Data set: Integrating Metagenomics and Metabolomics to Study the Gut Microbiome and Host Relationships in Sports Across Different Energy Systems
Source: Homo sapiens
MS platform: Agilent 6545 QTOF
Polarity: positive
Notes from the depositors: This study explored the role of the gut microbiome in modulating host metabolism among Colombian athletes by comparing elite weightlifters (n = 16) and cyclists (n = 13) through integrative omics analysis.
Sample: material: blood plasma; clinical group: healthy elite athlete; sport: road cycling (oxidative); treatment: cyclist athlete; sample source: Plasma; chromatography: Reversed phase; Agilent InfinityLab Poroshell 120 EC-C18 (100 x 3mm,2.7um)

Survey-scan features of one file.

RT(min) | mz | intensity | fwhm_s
0.54 | 214.918 | 4.0e5 | 4
0.54 | 68.982 | 5.4e4 | 4
0.54 | 67.998 | 4.0e4 | 3
0.54 | 58.998 | 1.8e4 | 3
0.54 | 216.951 | 1.3e4 | 3
0.54 | 68.999 | 9.4e3 | 3
0.57 | 90.977 | 1.8e4 | 6
0.57 | 191.077 | 1.5e4 | 3
0.57 | 216.921 | 1.4e4 | 4
0.57 | 158.964 | 1.2e4 | 4
0.59 | 112.896 | 9.0e4 | 3
0.59 | 280.092 | 1.2e4 | 3
0.59 | 191.040 | 1.1e4 | 5
0.60 | 104.107 | 6.2e4 | 4
0.60 | 403.008 | 3.3e4 | 4
0.60 | 418.982 | 2.6e4 | 4
0.60 | 492.913 | 9.4e3 | 4
0.62 | 162.113 | 2.3e5 | 4
0.62 | 118.086 | 1.9e5 | 4
0.62 | 359.044 | 8.8e4 | 4
0.62 | 353.036 | 8.5e4 | 4
0.62 | 381.026 | 5.0e4 | 4
0.62 | 375.018 | 4.6e4 | 4
0.62 | 396.999 | 3.9e4 | 4
0.62 | 103.039 | 2.4e4 | 4
0.62 | 102.091 | 2.1e4 | 5
0.62 | 203.053 | 1.8e4 | 4
0.62 | 390.992 | 1.1e4 | 3
0.64 | 315.081 | 9.3e5 | 5
0.64 | 337.062 | 1.7e5 | 4
0.64 | 144.102 | 1.4e5 | 4
0.64 | 204.123 | 9.2e4 | 3
0.64 | 629.153 | 7.7e4 | 3
0.64 | 331.053 | 4.6e4 | 5
0.64 | 651.135 | 4.0e4 | 4
0.64 | 645.127 | 2.2e4 | 3
0.64 | 943.225 | 2.0e4 | 3
0.64 | 182.042 | 2.0e4 | 5
0.64 | 667.108 | 1.7e4 | 4
0.64 | 316.117 | 1.2e4 | 4
0.65 | 229.155 | 1.5e4 | 5
0.65 | 974.155 | 9.5e3 | 5
0.65 | 169.036 | 8.7e3 | 4
0.67 | 160.061 | 1.2e6 | 11
0.67 | 132.066 | 7.2e5 | 11
0.67 | 293.099 | 6.4e5 | 11
0.67 | 114.055 | 2.9e5 | 10
0.67 | 247.093 | 1.2e5 | 10
0.67 | 86.060 | 5.6e4 | 10
0.67 | 952.172 | 2.1e4 | 5
0.67 | 74.060 | 2.0e4 | 9
0.67 | 101.047 | 1.6e4 | 10
0.67 | 623.136 | 1.3e4 | 6
0.67 | 660.082 | 1.0e4 | 7
0.69 | 930.191 | 5.2e4 | 8
0.69 | 102.055 | 4.2e4 | 11
0.69 | 56.050 | 1.5e4 | 11
0.69 | 968.144 | 8.7e3 | 6
0.70 | 638.100 | 2.8e4 | 10
0.74 | 317.056 | 1.2e4 | 23
0.79 | 204.123 | 8.0e4 | 3
0.79 | 169.036 | 7.4e4 | 3
0.79 | 126.030 | 1.7e4 | 3
0.79 | 141.041 | 1.4e4 | 3
0.79 | 152.009 | 1.4e4 | 3
0.79 | 137.046 | 1.4e4 | 3
0.79 | 144.102 | 1.3e4 | 4
0.80 | 346.010 | 2.0e4 | 14
0.80 | 302.020 | 1.7e4 | 33
0.82 | 165.055 | 1.9e4 | 5
0.82 | 118.065 | 9.7e3 | 6
0.82 | 347.017 | 9.5e3 | 20
0.84 | 136.076 | 1.3e5 | 5
0.84 | 123.044 | 8.5e4 | 4
0.84 | 119.049 | 6.8e4 | 5
0.84 | 95.049 | 1.6e4 | 4
0.84 | 77.039 | 1.6e4 | 5
0.84 | 147.044 | 1.5e4 | 5
0.84 | 121.065 | 1.0e4 | 5
0.85 | 315.114 | 1.1e4 | 18
0.92 | 153.066 | 1.3e4 | 4
0.97 | 229.155 | 2.7e4 | 6
1.00 | 218.139 | 2.9e4 | 6
1.33 | 99.948 | 1.3e4 | 446
1.35 | 100.076 | 2.6e4 | 5
1.36 | 118.065 | 1.3e4 | 6
1.38 | 120.081 | 6.3e5 | 6
1.38 | 103.054 | 2.5e5 | 6
1.38 | 77.039 | 6.4e4 | 6
1.38 | 107.049 | 2.4e4 | 6
1.38 | 95.049 | 1.2e4 | 5
1.38 | 119.073 | 1.0e4 | 6
1.40 | 166.086 | 1.6e4 | 6
1.69 | 181.072 | 1.7e4 | 7
1.86 | 232.155 | 1.3e4 | 8
1.91 | 121.028 | 1.0e4 | 7
1.99 | 126.091 | 2.1e4 | 6
2.35 | 181.072 | 3.2e4 | 5
2.35 | 124.051 | 2.8e4 | 5
2.45 | 115.055 | 5.3e4 | 5
